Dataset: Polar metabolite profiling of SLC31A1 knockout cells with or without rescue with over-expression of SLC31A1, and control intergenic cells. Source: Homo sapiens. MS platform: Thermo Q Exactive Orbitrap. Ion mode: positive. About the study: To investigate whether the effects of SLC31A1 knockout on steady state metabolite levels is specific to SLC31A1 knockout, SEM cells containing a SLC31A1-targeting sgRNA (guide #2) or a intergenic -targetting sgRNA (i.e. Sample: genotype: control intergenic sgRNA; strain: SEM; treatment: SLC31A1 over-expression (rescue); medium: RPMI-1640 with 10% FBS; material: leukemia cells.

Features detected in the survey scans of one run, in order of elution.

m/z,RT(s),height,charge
246.181,500,3.1e5,-
77.027,500,2.7e5,-
317.146,500,2.4e5,-
307.040,502,1.6e6,-
306.044,502,5.0e5,-
276.119,502,4.6e5,-
229.063,502,3.9e5,-
181.059,502,3.3e5,-
329.022,502,2.9e5,-
121.040,504,1.5e6,-
186.076,504,1.4e6,-
361.208,504,6.0e5,-
241.082,504,5.8e5,-
151.029,504,5.0e5,-
247.030,504,4.1e5,-
243.080,504,4.0e5,-
241.022,504,2.9e5,-
281.044,504,2.5e5,-
344.091,505,2.7e6,1
139.050,505,1.7e6,-
203.076,505,7.8e5,-
140.071,505,6.4e5,-
186.053,505,2.5e5,-
169.061,507,1.7e6,-
180.087,507,6.4e5,-
151.050,507,5.9e5,-
149.035,507,5.7e5,-
413.127,507,2.8e5,-
291.022,507,2.8e5,-
140.011,507,2.5e5,-
269.040,508,3.2e6,-
203.102,508,2.2e6,1
227.102,508,1.6e6,-
292.115,508,1.2e6,-
216.050,508,1.1e6,-
214.071,508,1.0e6,-
203.056,508,7.9e5,-
173.021,508,7.8e5,-
259.093,508,7.6e5,-
204.064,508,7.6e5,-
150.076,508,6.7e5,-
177.088,508,6.7e5,-
98.984,508,6.5e5,-
666.132,508,6.0e5,1
109.040,508,5.5e5,-
211.019,508,5.3e5,-
285.014,508,5.1e5,-
203.079,508,3.6e5,-
472.240,508,3.5e5,-
173.137,508,2.8e5,-
160.060,510,2.3e6,1
275.087,510,7.6e5,-
203.074,510,6.6e5,-
288.084,510,5.4e5,-
413.063,510,3.3e5,-
298.094,511,2.8e6,-
319.005,511,2.1e6,-
303.049,511,1.7e6,-
326.125,511,1.4e6,-
347.089,511,1.2e6,-
297.098,511,8.5e5,-
328.105,511,6.8e5,-
143.039,511,5.6e5,-
302.053,511,4.8e5,-
407.023,511,4.8e5,-
181.008,511,4.1e5,-
325.032,511,4.0e5,-
325.008,511,3.3e5,-
274.051,511,3.2e5,-
142.050,513,1.9e6,-
174.087,513,1.1e6,-
284.197,513,8.4e5,-
319.023,513,8.0e5,-
143.050,513,6.4e5,-
183.099,513,6.0e5,-
143.053,513,5.2e5,-
333.060,513,4.5e5,-
145.061,513,4.4e5,-
332.076,513,4.2e5,-
325.129,513,3.2e5,-
79.029,513,2.5e5,-
136.062,515,3.0e6,-
148.050,515,2.7e6,-
226.082,515,2.4e6,1
235.092,515,2.4e6,-
171.076,515,2.2e6,-
107.024,515,2.0e6,-
130.050,515,1.9e6,-
182.081,515,1.8e6,-
70.065,515,1.8e6,-
148.097,515,1.8e6,-
162.112,515,1.7e6,-
401.215,515,1.6e6,1
192.108,515,1.6e6,-
185.092,515,1.1e6,-
146.118,515,1.1e6,-
134.081,515,1.1e6,-
144.042,515,1.1e6,-
206.102,515,9.8e5,-
199.071,515,9.5e5,-
228.098,515,9.4e5,-
245.113,515,9.4e5,-
175.108,515,8.9e5,-
286.103,515,8.7e5,-
113.071,515,8.2e5,-
150.058,515,8.2e5,-
147.076,515,8.1e5,-
287.068,515,7.7e5,-
440.944,515,7.6e5,-
261.072,515,7.4e5,-
215.103,515,7.4e5,-
213.087,515,7.4e5,-
156.072,515,7.0e5,-
128.071,515,6.5e5,-
214.083,515,6.3e5,-
86.096,515,6.1e5,-
188.092,515,5.3e5,-
157.097,515,4.9e5,-
131.081,515,4.9e5,-
137.071,515,4.5e5,-
330.130,515,4.5e5,-
243.097,515,4.4e5,-
101.071,515,4.1e5,-
331.044,515,3.9e5,-
288.119,515,3.9e5,-
127.087,515,3.7e5,-
126.055,515,3.6e5,-
273.108,515,3.3e5,-
260.124,515,3.1e5,-
373.208,515,3.0e5,-
182.033,515,2.8e5,-
202.082,515,2.8e5,-
277.103,515,2.8e5,-
170.165,515,2.7e5,-
231.061,515,2.7e5,-
268.093,515,2.6e5,-
163.071,515,2.5e5,-
98.096,515,2.5e5,-
264.108,515,2.4e5,-
208.082,516,3.1e6,1
171.040,516,2.7e6,-
201.087,516,2.7e6,-
234.077,516,2.5e6,-
190.071,516,2.2e6,-
175.071,516,2.0e6,-
173.056,516,2.0e6,-
354.039,516,1.9e6,-
191.103,516,1.8e6,-
172.060,516,1.7e6,-
231.097,516,1.5e6,-
405.108,516,1.5e6,1
146.081,516,1.4e6,-
322.107,516,1.3e6,-
111.055,516,1.3e6,-
247.092,516,1.3e6,-
205.082,516,1.3e6,-
194.085,516,1.2e6,-
127.050,516,1.2e6,-
207.098,516,1.2e6,-
326.089,516,1.1e6,-
216.098,516,1.1e6,-
183.076,516,1.0e6,-
143.051,516,1.0e6,-
153.029,516,9.2e5,-
194.102,516,8.5e5,-
272.088,516,8.5e5,-
232.082,516,8.3e5,-
165.027,516,7.6e5,-
158.165,516,7.5e5,-
113.035,516,7.0e5,-
197.056,516,6.8e5,-
250.051,516,6.1e5,-
216.087,516,6.0e5,-
184.108,516,5.6e5,-
227.066,516,5.3e5,-
115.075,516,5.2e5,-
257.077,516,4.9e5,-
89.107,516,4.6e5,-
236.113,516,4.4e5,-
233.113,516,4.4e5,-
563.112,516,4.4e5,-
179.074,516,4.2e5,-
291.118,516,4.0e5,-
363.121,516,3.8e5,-
213.094,516,3.8e5,-
186.040,516,3.8e5,-
260.197,516,3.8e5,-
96.081,516,3.7e5,-
366.977,516,3.5e5,-
158.045,516,2.8e5,-
143.090,516,2.8e5,-
274.103,516,2.6e5,-
271.092,516,2.6e5,-
305.098,516,2.5e5,-
254.175,516,2.5e5,-
260.172,516,2.5e5,-
242.114,516,2.4e5,-
192.087,518,3.3e6,-
246.108,518,1.7e6,-
205.118,518,1.5e6,-
